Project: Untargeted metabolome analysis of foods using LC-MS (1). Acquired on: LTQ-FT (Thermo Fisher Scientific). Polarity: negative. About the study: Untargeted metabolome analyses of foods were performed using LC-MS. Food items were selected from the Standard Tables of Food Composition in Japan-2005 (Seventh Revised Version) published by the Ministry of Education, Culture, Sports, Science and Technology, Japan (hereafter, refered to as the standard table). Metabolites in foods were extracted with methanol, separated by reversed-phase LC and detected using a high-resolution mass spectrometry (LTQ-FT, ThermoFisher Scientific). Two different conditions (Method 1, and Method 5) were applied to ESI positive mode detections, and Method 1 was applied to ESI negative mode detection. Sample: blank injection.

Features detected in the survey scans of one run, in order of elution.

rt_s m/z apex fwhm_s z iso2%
3708 1348.941 1.3e3 90 - -
3708 424.948 8.7e2 61 - -
3708 331.194 5.7e2 29 - -
3708 502.210 5.3e2 52 - -
3711 357.246 9.6e2 126 - -
3711 1110.021 7.7e2 26 - -
3711 377.218 7.1e2 75 - -
3713 613.818 1.4e3 72 - -
3716 317.215 7.9e2 96 - -
3716 369.210 5.3e2 38 - -
3719 749.430 8.8e2 1102 - -
3719 403.216 8.8e2 47 - -
3719 233.154 4.6e2 20 - -
3722 403.252 7.4e2 40 - -
3725 450.790 6.8e2 64 - -
3725 359.208 5.5e2 119 - -
3728 406.902 1.3e3 174 - -
3728 1266.987 6.4e2 44 - -
3731 262.156 1.1e3 34 - -
3731 386.017 9.1e2 29 - -
3731 552.441 6.4e2 17 - -
3731 327.218 6.2e2 26 - -
3731 341.197 4.7e2 37 - -
3734 371.226 9.4e2 151 - -
3734 670.715 6.3e2 20 - -
3739 1381.051 8.9e2 43 - -
3739 367.194 7.4e2 34 - -
3739 435.242 7.1e2 55 - -
3739 565.612 6.9e2 26 - -
3739 279.857 4.7e2 81 - -
3742 243.142 9.3e2 40 - -
3742 394.615 7.3e2 67 - -
3742 1166.993 6.4e2 61 - -
3742 388.015 4.7e2 26 - -
3745 394.598 1.1e3 40 - -
3745 552.433 1.0e3 34 - -
3745 317.197 7.4e2 64 - -
3748 319.194 1.7e3 29 - -
3748 484.222 4.7e2 32 - -
3751 613.841 1.3e3 38 - -
3751 331.194 9.2e2 46 - -
3751 552.461 8.4e2 29 - -
3754 690.554 1.3e3 29 - -
3757 394.609 1.1e3 23 - -
3757 1381.084 7.7e2 23 - -
3757 752.565 6.6e2 46 - -
3757 517.597 5.9e2 38 - -
3759 613.825 1.2e3 32 - -
3762 690.572 1.3e3 29 - -
3765 670.717 7.5e2 161 - -
3765 221.842 6.2e2 84 - -
3768 403.252 4.8e2 26 - -
3771 690.558 1.1e3 20 - -
3771 357.246 8.2e2 18 - -
3771 750.993 8.0e2 96 - -
3771 331.195 7.0e2 44 - -
3774 371.226 8.6e2 44 - -
3774 385.205 8.0e2 84 - -
3774 520.090 6.3e2 64 - -
3774 565.610 5.3e2 18 - -
3777 460.374 5.4e2 41 - -
3780 424.959 8.2e2 41 - -
3780 449.944 7.4e2 247 - -
3780 457.203 5.8e2 29 - -
3783 359.262 5.5e2 47 - -
3783 443.224 5.1e2 70 - -
3786 303.200 1.0e3 160 - -
3786 1110.076 8.6e2 29 - -
3789 690.544 1.1e3 35 - -
3789 317.215 8.8e2 47 - -
3789 450.225 7.5e2 84 - -
3792 958.414 5.2e2 32 - -
3794 219.845 8.0e2 84 - -
3794 221.843 5.1e2 21 - -
3798 385.205 7.7e2 15 - -
3798 789.217 7.0e2 21 - -
3798 345.228 5.0e2 87 - -
3801 317.179 1.3e3 38 - -
3801 424.965 8.2e2 26 - -
3801 394.611 7.8e2 12 - -
3801 502.231 7.6e2 32 - -
3801 405.268 6.9e2 29 - -
3803 460.381 5.6e2 18 - -
3806 527.077 7.0e2 58 - -
3806 431.229 6.4e2 26 - -
3809 747.873 6.3e2 122 - -
3809 407.247 4.9e2 23 - -
3812 289.184 1.1e3 38 - -
3812 449.221 7.1e2 58 - -
3815 424.942 7.9e2 14 - -
3815 375.257 6.1e2 70 - -
3818 552.432 1.3e3 20 - -
3818 373.241 7.8e2 76 - -
3818 517.597 7.2e2 64 - -
3818 502.214 5.0e2 23 - -
3818 373.186 5.0e2 23 - -
3821 789.187 8.6e2 35 - -
3821 421.226 8.0e2 40 - -
3821 394.597 7.0e2 17 - -
3827 1348.941 1.3e3 93 - -
